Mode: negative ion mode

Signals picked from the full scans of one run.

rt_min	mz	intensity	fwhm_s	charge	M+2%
14.25	263.167	1.0e1	7	-	-
14.26	136.893	2.1e1	10	-	-
14.26	925.264	7.1e0	4	-	-
14.27	326.191	8.1e0	8	-	-
14.27	705.450	2.1e1	5	-	-
14.27	144.925	2.0e1	10	-	-
14.29	117.929	4.0e1	19	-	-
14.29	174.866	1.7e1	6	-	-
14.29	118.932	1.5e1	2	-	-
14.29	300.877	8.1e0	5	-	-
14.30	316.872	5.1e0	4	-	-
14.31	114.938	1.7e1	7	-	-
14.31	176.861	1.1e1	4	-	-
14.32	123.904	7.4e0	7	-	-
14.33	485.287	2.6e1	6	-	-
14.33	170.835	3.5e1	4	-	-
14.33	308.759	7.1e0	4	-	-
14.33	169.887	5.1e0	4	-	-
14.34	168.838	2.2e1	4	-	-
14.34	137.010	1.9e1	3	-	-
14.35	325.188	4.4e1	3	-	-
14.35	216.852	1.8e1	4	-	-
14.36	153.874	9.1e0	6	-	-
14.39	114.940	2.0e1	6	-	-
14.39	707.472	2.0e1	7	-	-
14.40	102.935	2.0e1	8	-	-
14.41	102.941	1.4e1	6	-	-
14.43	112.986	1.6e1	17	-	-
14.44	172.832	2.3e1	5	-	-
14.44	216.855	1.4e1	5	-	-
14.44	200.859	2.8e1	6	-	-
14.44	135.905	5.1e0	5	-	-
14.45	170.834	2.9e1	18	-	-
14.45	125.902	8.9e0	7	-	-
14.46	168.839	2.2e1	3	-	-
14.46	144.926	2.2e1	3	-	-
14.46	208.831	1.0e1	5	-	-
14.46	197.807	8.1e0	5	-	-
14.46	123.906	7.8e0	4	-	-
14.46	710.485	7.1e0	4	-	-
14.47	713.193	1.6e1	6	1	-
14.47	353.209	1.5e1	8	-	-
14.48	707.475	1.9e1	6	-	-
14.48	118.934	1.0e1	5	-	-
14.48	197.856	8.1e0	4	-	-
14.48	128.930	7.1e0	4	-	-
14.49	325.185	4.5e1	11	-	-
14.49	136.892	2.9e1	12	-	-
14.49	485.278	2.5e1	4	-	-
14.49	114.931	1.7e1	9	-	-
14.50	405.267	3.6e1	5	-	-
14.52	815.504	1.4e1	8	-	-
14.52	137.006	1.2e1	4	-	-
14.54	144.926	2.7e1	6	-	-
14.54	200.853	2.4e1	4	-	-
14.54	118.927	1.7e1	6	-	-
14.56	705.446	2.3e1	5	-	-
14.57	168.840	2.4e1	4	-	-
14.57	113.930	1.6e1	5	-	-
14.58	136.896	2.6e1	4	-	-
14.58	741.492	1.8e1	10	-	-
14.59	125.930	2.8e1	6	-	-
14.59	656.430	1.6e1	6	-	-
14.60	174.866	2.3e1	6	-	-
14.60	118.901	1.0e1	9	-	-
14.61	112.982	1.5e1	6	-	-
14.61	274.789	9.1e0	3	-	-
14.61	270.878	6.2e0	6	-	-
14.62	655.426	3.6e1	5	-	-
14.62	199.849	3.2e1	3	-	-
14.62	101.932	2.0e1	4	-	-
14.62	135.895	1.1e1	5	-	-
14.62	234.817	1.0e1	3	-	-
14.62	339.204	6.1e0	4	-	-
14.64	485.288	2.9e1	7	-	-
14.64	201.854	1.1e1	5	-	-
14.64	241.801	5.9e0	6	-	-
14.65	199.853	4.5e1	10	-	-
14.65	397.235	1.0e1	3	-	-
14.67	172.878	6.1e0	7	-	-
14.69	485.284	3.2e1	3	-	-
14.69	125.933	3.0e1	3	-	-
14.69	699.492	5.1e0	5	-	-
14.70	174.865	1.9e1	4	-	-
14.70	742.476	1.3e1	10	-	-
14.71	101.932	2.5e1	5	-	-
14.71	311.184	1.1e1	5	-	-
14.73	117.927	4.2e1	13	-	-
14.73	114.936	1.8e1	4	-	-
14.73	162.845	1.0e1	4	-	-
14.74	815.488	1.4e1	7	-	-
14.74	270.864	1.2e1	4	-	-
14.74	210.823	8.1e0	2	-	-
14.74	198.865	7.1e0	3	-	-
14.75	216.857	2.4e1	5	-	-
14.75	926.274	5.1e0	6	-	-
14.76	409.245	2.2e1	7	-	-
14.76	743.497	1.0e1	6	-	-
14.76	465.327	8.6e0	5	-	-
14.76	195.805	8.1e0	5	-	-
14.76	707.469	2.0e1	9	-	-
14.76	160.848	6.9e0	7	-	-
14.77	325.187	4.5e1	10	-	-
14.78	102.934	1.4e1	13	-	-
14.78	706.445	1.1e1	6	-	-
14.78	817.502	5.9e0	4	-	-
14.79	485.287	3.3e1	6	-	-
14.80	135.902	1.0e1	4	-	-
14.81	174.863	2.8e1	4	-	-
14.81	741.489	1.7e1	5	-	-
14.81	683.475	1.2e1	4	-	-
14.81	132.871	5.1e0	3	-	-
14.84	118.930	1.6e1	3	-	-
14.84	172.829	1.6e1	6	-	-
14.84	263.170	6.1e0	5	-	-
14.85	815.501	2.0e1	2	-	-
14.87	325.184	4.3e1	6	-	-
14.87	144.921	2.9e1	6	-	-
14.87	263.170	6.1e0	5	-	-
14.87	125.927	3.2e1	5	-	-
14.87	709.488	1.5e1	3	-	-
14.88	925.245	1.4e1	3	-	-
14.88	118.902	1.2e1	5	-	-
14.88	290.783	7.1e0	5	-	-
14.89	741.461	1.7e1	2	-	-
14.89	926.243	1.3e1	3	-	-
14.89	137.011	1.1e1	5	-	-
14.90	174.868	2.6e1	5	-	-
14.90	101.931	1.9e1	9	-	-
14.90	486.290	1.1e1	5	-	-
14.92	136.894	3.9e1	13	-	-
14.93	293.179	3.8e1	6	-	-
14.93	705.451	2.8e1	12	-	-
14.93	174.863	2.9e1	3	-	-
14.93	485.281	2.8e1	4	-	-
14.93	170.836	1.8e1	6	-	-
14.94	118.925	1.7e1	9	-	-
14.94	208.831	1.5e1	4	-	-
14.94	743.463	1.2e1	4	-	-
14.95	172.829	1.7e1	3	-	-
14.96	123.900	2.0e1	4	-	-
14.97	326.183	1.0e1	4	-	-
14.97	300.892	6.1e0	3	-	-
14.98	101.934	2.5e1	7	-	-
14.98	112.988	2.0e1	5	-	-
14.98	189.851	1.1e1	4	-	-
14.98	310.741	1.7e1	13	-	-
14.98	197.855	1.3e1	8	-	-
14.98	168.838	1.2e1	8	-	-
14.99	170.835	1.7e1	8	-	-
14.99	684.470	7.1e0	5	-	-
15.00	137.010	1.3e1	6	-	-
15.00	714.199	1.2e1	3	-	-
15.02	102.932	1.8e1	2	-	-
15.02	118.902	1.5e1	3	-	-
15.04	798.417	5.1e0	4	-	-
15.04	176.861	1.5e1	9	-	-
15.05	210.826	2.1e1	3	-	-
15.06	465.320	1.3e1	6	-	-
15.06	742.481	1.3e1	4	-	-
15.07	144.926	3.7e1	10	-	-
15.08	707.471	2.8e1	4	-	-
15.08	172.834	1.0e1	6	-	-
15.10	263.167	1.4e1	9	-	-
15.10	197.806	7.3e0	3	-	-
15.11	123.907	1.3e1	10	-	-
15.12	136.895	3.9e1	24	-	-
15.12	713.189	1.7e1	13	-	-
15.13	174.864	3.1e1	8	-	-
15.13	101.936	2.9e1	5	-	-
15.13	208.825	1.5e1	7	-	-
15.13	197.863	1.1e1	4	-	-
15.14	741.476	2.5e1	7	-	-
15.14	406.275	1.8e1	6	-	-
15.14	162.841	1.1e1	9	-	-
15.15	407.275	1.3e1	6	-	-
15.15	667.500	1.2e1	4	-	-
15.16	198.863	1.2e1	5	-	-
15.17	190.860	1.1e1	5	-	-
15.17	172.828	7.8e0	6	-	-
15.18	112.984	2.6e1	6	-	-
15.18	310.747	1.5e1	3	-	-
15.19	374.716	2.0e1	3	-	-
15.20	263.171	1.5e1	5	-	-
15.20	135.898	1.4e1	5	-	-
15.20	325.183	4.1e1	6	-	-
15.20	170.833	1.4e1	6	-	-
15.20	132.869	1.0e1	9	-	-
15.20	267.782	9.0e0	6	-	-
15.21	118.925	2.2e1	8	-	-
15.21	683.465	2.1e1	6	-	-
15.21	443.289	6.5e0	5	-	-
15.22	395.264	4.4e1	6	-	-
15.22	102.938	2.1e1	8	-	-
15.23	321.218	8.1e0	7	-	-
15.24	208.830	2.1e1	6	-	-
15.24	743.477	1.4e1	4	-	-
15.24	926.216	1.2e1	7	-	-
15.24	375.720	8.1e0	4	-	-
15.26	485.278	3.1e1	8	-	-
15.26	387.713	9.1e0	5	-	-
15.26	185.860	7.1e0	6	-	-
15.26	707.462	3.0e1	3	-	-
15.26	123.902	1.4e1	7	-	-
15.26	142.939	1.1e1	3	-	-
15.26	172.828	8.1e0	3	-	-
15.27	136.891	3.0e1	5	-	-
15.27	292.776	1.9e1	4	-	-
15.27	486.293	1.8e1	3	-	-
15.27	176.863	1.7e1	5	-	-
15.28	421.230	2.4e1	6	-	-
15.28	287.792	1.5e1	4	-	-
15.28	118.899	1.1e1	7	-	-
15.29	218.830	1.5e1	4	-	-
15.29	343.722	9.1e0	4	-	-
15.30	274.794	2.6e1	6	-	-
15.30	714.190	1.8e1	6	-	-
15.30	126.936	1.0e1	4	-	-
15.32	101.932	3.6e1	18	-	-
15.33	198.864	1.6e1	4	-	-
15.33	273.791	9.1e0	3	-	-
15.33	132.868	8.1e0	5	-	-
15.33	474.624	7.1e0	4	-	-
15.34	476.192	6.6e0	6	-	-
15.35	325.188	3.7e1	7	-	-
15.35	114.935	3.4e1	14	-	-
15.35	925.227	2.4e1	6	-	-
15.35	201.852	1.9e1	5	-	-
15.36	341.723	1.5e1	5	-	-
15.37	208.826	3.1e1	7	-	-
15.37	457.320	3.6e1	7	-	-
15.37	118.931	2.4e1	6	-	-
15.37	283.784	1.6e1	5	-	-
15.37	610.543	8.1e0	4	-	-
15.38	263.166	1.6e1	7	-	-
15.39	174.865	3.4e1	17	-	-
15.40	308.753	2.3e1	12	-	-
15.41	713.189	2.8e1	11	-	-
15.41	707.448	1.5e1	4	-	-
15.41	123.907	1.2e1	4	-	-
15.42	293.178	3.9e1	3	-	-
15.42	169.878	1.5e1	4	-	-
15.42	695.579	1.1e1	5	-	-
15.42	669.507	9.1e0	6	-	-
15.43	144.927	4.4e1	11	-	-
15.43	135.901	1.8e1	11	-	-
15.44	208.827	2.3e1	5	-	-
15.44	135.896	1.4e1	5	-	-
15.44	376.713	1.3e1	5	-	-
15.44	710.497	1.1e1	4	-	-
15.45	274.795	3.6e1	6	-	-
15.45	118.926	2.9e1	6	-	-
15.45	172.864	1.7e1	5	-	-
15.46	174.868	2.4e1	4	-	-
15.46	145.926	1.7e1	6	-	-
15.48	406.274	3.4e1	23	-	-
15.48	483.351	1.5e1	3	-	-
15.48	162.841	6.1e0	5	-	-
15.48	585.369	2.3e1	5	-	-
15.48	201.863	2.3e1	5	-	-
15.49	184.871	2.3e1	6	-	-
15.50	293.179	3.6e1	5	-	-
15.50	141.926	1.3e1	10	-	-
15.50	146.927	7.1e0	3	-	-
15.51	114.935	3.6e1	33	-	-
15.51	387.700	1.3e1	9	-	-
15.51	123.903	1.2e1	6	-	-
15.52	215.855	1.0e1	7	-	-
15.52	384.700	7.1e0	4	-	-
15.52	1007.378	5.1e0	3	-	-
15.53	197.858	1.5e1	10	-	-
15.53	174.869	2.5e1	3	-	-
15.54	183.857	1.0e1	5	-	-
15.55	599.374	1.2e1	5	-	-
15.55	679.433	1.1e1	4	-	-
15.55	109.941	1.0e1	3	-	-
15.56	185.859	1.3e1	3	-	-
15.58	925.238	2.6e1	5	-	-
15.58	708.483	1.7e1	4	-	-
15.58	341.729	1.2e1	6	-	-
15.58	403.262	7.1e0	4	-	-
15.59	683.475	2.4e1	7	-	-
15.59	167.866	9.1e0	5	-	-
15.59	208.834	1.8e1	11	-	-
15.59	169.877	9.3e0	7	-	-
15.60	713.192	2.9e1	10	-	-
15.60	815.508	2.1e1	4	-	-
15.60	741.474	1.9e1	12	-	-
15.60	297.786	1.0e1	7	-	-
15.61	705.457	2.5e1	3	1	-
15.61	585.366	1.7e1	5	-	-
15.61	109.939	6.1e0	3	-	-
15.62	113.927	4.1e1	35	-	-
15.62	374.720	1.7e1	4	-	-
15.62	190.858	1.3e1	6	-	-
15.63	144.924	4.4e1	18	-	-
15.63	627.448	3.3e1	7	-	-
15.63	118.923	1.5e1	3	-	-
15.64	325.185	3.7e1	13	-	-
15.64	198.867	1.3e1	3	-	-
15.64	183.862	1.3e1	5	-	-
15.64	710.513	1.3e1	4	-	-
15.65	201.857	3.3e1	9	-	-
15.65	325.190	3.1e1	17	-	-
15.65	714.163	1.6e1	6	-	-
15.66	132.871	8.1e0	4	-	-
15.67	141.924	1.1e1	3	-	-
15.68	627.434	1.9e1	4	-	-
15.69	135.900	1.2e1	6	-	-
15.69	210.819	1.2e1	4	-	-
15.69	126.933	1.1e1	3	-	-
15.70	412.693	1.1e1	4	-	-
15.70	214.860	1.0e1	4	-	-
15.70	145.920	6.4e0	3	-	-
15.71	293.182	4.5e1	9	-	-
15.71	926.217	1.8e1	6	-	-
15.71	376.714	1.7e1	3	-	-
15.71	706.462	1.3e1	5	-	-
15.71	169.883	1.2e1	6	-	-
15.71	172.871	9.2e0	4	-	-
15.73	112.985	4.1e1	23	-	-
15.73	198.859	9.1e0	5	-	-
15.73	715.199	8.1e0	6	-	-
15.74	234.823	2.2e1	5	-	-
15.74	236.813	1.0e1	3	-	-
15.74	235.821	6.1e0	5	-	-
15.75	113.925	3.9e1	11	-	-
15.75	184.867	2.8e1	7	-	-
15.76	668.516	1.2e1	3	-	-
15.77	683.473	2.3e1	4	-	-
15.78	925.240	2.7e1	8	-	-
15.79	406.271	4.2e1	14	-	-
15.79	118.899	1.5e1	7	-	-
15.79	408.678	9.1e0	3	-	-
15.80	357.153	2.1e1	4	-	-
15.80	176.861	1.1e1	8	-	-
15.80	188.862	9.1e0	4	-	-
15.80	144.927	3.3e1	6	-	-
15.80	805.620	1.4e1	4	-	-
15.81	136.893	3.7e1	25	-	-
15.81	494.107	1.3e1	4	-	-
15.81	189.859	9.1e0	5	-	-
15.81	443.304	8.1e0	4	-	-
15.82	481.335	1.5e1	10	-	-
15.83	255.242	1.3e1	5	-	-
15.85	263.167	2.5e1	8	-	-
15.85	805.646	1.3e1	5	-	-
15.85	715.185	9.1e0	6	-	-
15.86	357.167	2.8e1	3	-	-
15.86	741.506	9.1e0	4	-	-
15.86	293.183	3.6e1	5	-	-
15.86	713.180	3.1e1	3	-	-
15.87	684.487	1.0e1	5	-	-
15.90	174.865	1.7e1	12	-	-
15.90	299.264	9.1e0	4	-	-
15.91	234.822	3.3e1	10	-	-
15.91	102.935	1.7e1	7	-	-
15.91	272.796	1.8e1	7	-	-
15.91	714.174	1.2e1	7	-	-
15.91	741.451	1.0e1	3	-	-
15.92	145.928	1.2e1	6	-	-
15.93	325.187	3.1e1	10	-	-
15.93	805.626	1.6e1	6	-	-
15.93	162.841	1.5e1	5	-	-
15.94	118.904	1.3e1	3	-	-
15.94	141.927	1.0e1	7	-	-
15.94	387.692	9.1e0	5	-	-
15.95	806.609	1.4e1	5	-	-
15.97	293.178	3.7e1	5	-	-
15.97	118.928	1.9e1	7	-	-
15.97	637.165	1.4e1	3	-	-
15.98	713.189	2.4e1	5	-	-
15.98	263.165	1.8e1	8	-	-
16.00	202.861	1.2e1	10	-	-
16.01	499.368	3.0e1	6	-	-
16.01	714.191	1.8e1	4	-	-
16.01	272.790	1.7e1	2	-	-
16.01	500.364	1.5e1	7	-	-
16.01	523.353	8.1e0	4	-	-
16.02	195.815	1.4e1	6	-	-
16.02	481.332	1.4e1	5	-	-
16.02	308.742	1.2e1	4	-	-
16.02	210.827	1.3e1	5	-	-
16.02	715.206	1.0e1	4	-	-
16.03	162.836	1.4e1	4	-	-
16.04	293.182	3.3e1	9	-	-
16.04	169.872	9.1e0	5	-	-
16.04	190.860	8.1e0	7	-	-
16.05	409.272	3.0e1	4	-	-
16.05	102.932	1.5e1	5	-	-
16.06	136.895	3.7e1	11	-	-
16.06	114.933	3.2e1	9	-	-
16.06	184.862	2.7e1	7	-	-
16.06	174.864	1.3e1	4	-	-
16.06	126.930	9.1e0	7	-	-
16.07	234.822	3.2e1	7	-	-
16.07	114.938	2.1e1	10	-	-
16.07	267.795	6.1e0	8	-	-
16.08	183.858	1.3e1	9	-	-
16.08	701.507	1.2e1	5	-	-
